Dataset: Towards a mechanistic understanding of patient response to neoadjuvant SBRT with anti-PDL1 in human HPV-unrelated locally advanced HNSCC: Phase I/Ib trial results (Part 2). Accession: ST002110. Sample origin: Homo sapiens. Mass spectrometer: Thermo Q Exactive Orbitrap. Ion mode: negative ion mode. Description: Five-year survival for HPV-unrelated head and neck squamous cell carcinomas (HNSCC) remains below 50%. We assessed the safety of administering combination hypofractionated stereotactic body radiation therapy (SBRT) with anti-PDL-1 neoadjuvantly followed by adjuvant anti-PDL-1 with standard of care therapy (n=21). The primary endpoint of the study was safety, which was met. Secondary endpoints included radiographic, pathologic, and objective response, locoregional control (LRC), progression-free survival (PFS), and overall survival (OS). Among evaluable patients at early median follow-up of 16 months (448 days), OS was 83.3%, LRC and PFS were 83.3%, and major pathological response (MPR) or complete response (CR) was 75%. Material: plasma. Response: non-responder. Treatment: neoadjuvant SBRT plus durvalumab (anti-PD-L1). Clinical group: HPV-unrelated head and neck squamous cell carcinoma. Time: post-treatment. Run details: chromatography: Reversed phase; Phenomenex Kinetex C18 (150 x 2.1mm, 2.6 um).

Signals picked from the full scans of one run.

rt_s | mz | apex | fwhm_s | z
131 | 195.030 | 3.8e4 | 15 | -
131 | 157.026 | 3.8e4 | 4 | -
131 | 178.049 | 3.6e4 | 18 | -
131 | 185.010 | 3.5e4 | 15 | -
131 | 110.023 | 3.1e4 | 4 | -
131 | 186.030 | 3.1e4 | 15 | -
131 | 135.055 | 3.0e4 | 10 | -
131 | 178.036 | 3.0e4 | 16 | -
131 | 127.014 | 3.0e4 | 12 | -
131 | 240.052 | 2.9e4 | 5 | -
131 | 131.024 | 2.4e4 | 4 | -
131 | 131.023 | 2.2e4 | 5 | -
131 | 117.008 | 4.5e4 | 16 | -
131 | 133.003 | 3.9e4 | 16 | -
131 | 165.077 | 3.2e4 | 6 | -
131 | 206.031 | 2.7e4 | 6 | -
131 | 172.014 | 2.6e4 | 18 | -
131 | 365.218 | 1.8e5 | 5 | 1
131 | 148.014 | 1.6e5 | 21 | -
131 | 162.030 | 1.2e5 | 20 | -
131 | 305.197 | 1.2e5 | 12 | -
131 | 160.050 | 1.1e5 | 22 | -
131 | 187.036 | 8.4e4 | 17 | -
131 | 125.034 | 7.2e4 | 18 | -
131 | 179.056 | 5.5e4 | 22 | -
131 | 197.021 | 5.4e4 | 18 | -
131 | 151.061 | 3.2e4 | 6 | -
131 | 119.060 | 3.2e4 | 6 | -
131 | 164.056 | 3.0e4 | 17 | -
132 | 169.014 | 1.5e5 | 17 | -
132 | 133.039 | 9.8e4 | 20 | -
132 | 170.035 | 6.7e4 | 15 | -
132 | 172.051 | 6.2e4 | 17 | -
132 | 199.025 | 4.9e4 | 16 | -
132 | 195.067 | 3.7e4 | 23 | -
132 | 174.005 | 2.6e4 | 13 | -
132 | 176.033 | 2.5e4 | 6 | -
132 | 235.048 | 2.4e4 | 4 | -
132 | 215.057 | 2.4e4 | 2 | -
132 | 224.093 | 2.2e4 | 2 | -
132 | 197.046 | 9.2e4 | 17 | -
133 | 183.030 | 1.6e5 | 20 | -
133 | 154.027 | 1.6e5 | 4 | -
133 | 179.023 | 4.1e4 | 16 | -
133 | 247.048 | 3.0e4 | 14 | -
133 | 233.058 | 4.9e4 | 19 | -
133 | 271.228 | 2.8e4 | 2 | -
133 | 236.032 | 2.7e4 | 3 | -
133 | 238.073 | 2.5e4 | 9 | -
134 | 115.029 | 7.6e4 | 20 | -
134 | 82.040 | 1.8e5 | 22 | -
134 | 98.023 | 1.8e5 | 14 | -
134 | 111.019 | 1.7e5 | 17 | -
134 | 79.029 | 1.5e5 | 16 | -
134 | 105.032 | 1.4e5 | 19 | -
134 | 98.034 | 1.3e5 | 17 | -
134 | 96.008 | 1.3e5 | 17 | -
134 | 104.011 | 1.2e5 | 15 | -
134 | 128.024 | 1.1e5 | 18 | -
134 | 96.019 | 8.0e4 | 18 | -
134 | 105.008 | 7.0e4 | 17 | -
134 | 201.041 | 6.1e4 | 20 | -
134 | 149.022 | 4.4e4 | 15 | -
134 | 217.047 | 3.7e4 | 22 | -
134 | 72.992 | 3.7e4 | 17 | -
134 | 231.063 | 3.6e4 | 21 | -
134 | 224.045 | 2.4e4 | 3 | -
134 | 151.025 | 1.8e5 | 18 | -
134 | 190.036 | 1.8e5 | 17 | -
134 | 180.031 | 1.8e5 | 17 | -
134 | 194.046 | 1.7e5 | 18 | -
134 | 155.023 | 1.7e5 | 14 | -
134 | 207.042 | 1.7e5 | 17 | -
134 | 199.036 | 1.7e5 | 19 | -
134 | 162.041 | 1.6e5 | 20 | -
134 | 114.008 | 1.6e5 | 7 | -
134 | 148.025 | 1.6e5 | 17 | -
134 | 132.006 | 1.5e5 | 15 | -
134 | 171.041 | 1.5e5 | 19 | -
134 | 149.009 | 1.4e5 | 16 | -
134 | 129.032 | 1.4e5 | 18 | -
134 | 212.057 | 1.3e5 | 19 | -
134 | 161.009 | 1.3e5 | 21 | -
134 | 160.038 | 1.3e5 | 18 | -
134 | 225.052 | 1.3e5 | 20 | -
134 | 221.057 | 1.2e5 | 19 | -
134 | 79.016 | 1.2e5 | 16 | -
134 | 222.053 | 1.2e5 | 17 | -
134 | 187.062 | 1.2e5 | 22 | -
134 | 106.016 | 1.2e5 | 15 | -
134 | 193.026 | 1.2e5 | 16 | -
134 | 119.047 | 1.2e5 | 20 | -
134 | 183.054 | 1.1e5 | 18 | -
134 | 202.036 | 1.1e5 | 17 | -
134 | 160.014 | 1.1e5 | 15 | -
134 | 169.026 | 1.1e5 | 16 | -
134 | 211.037 | 1.1e5 | 19 | -
134 | 173.033 | 1.1e5 | 15 | -
134 | 145.027 | 1.1e5 | 15 | -
134 | 165.020 | 1.1e5 | 15 | -
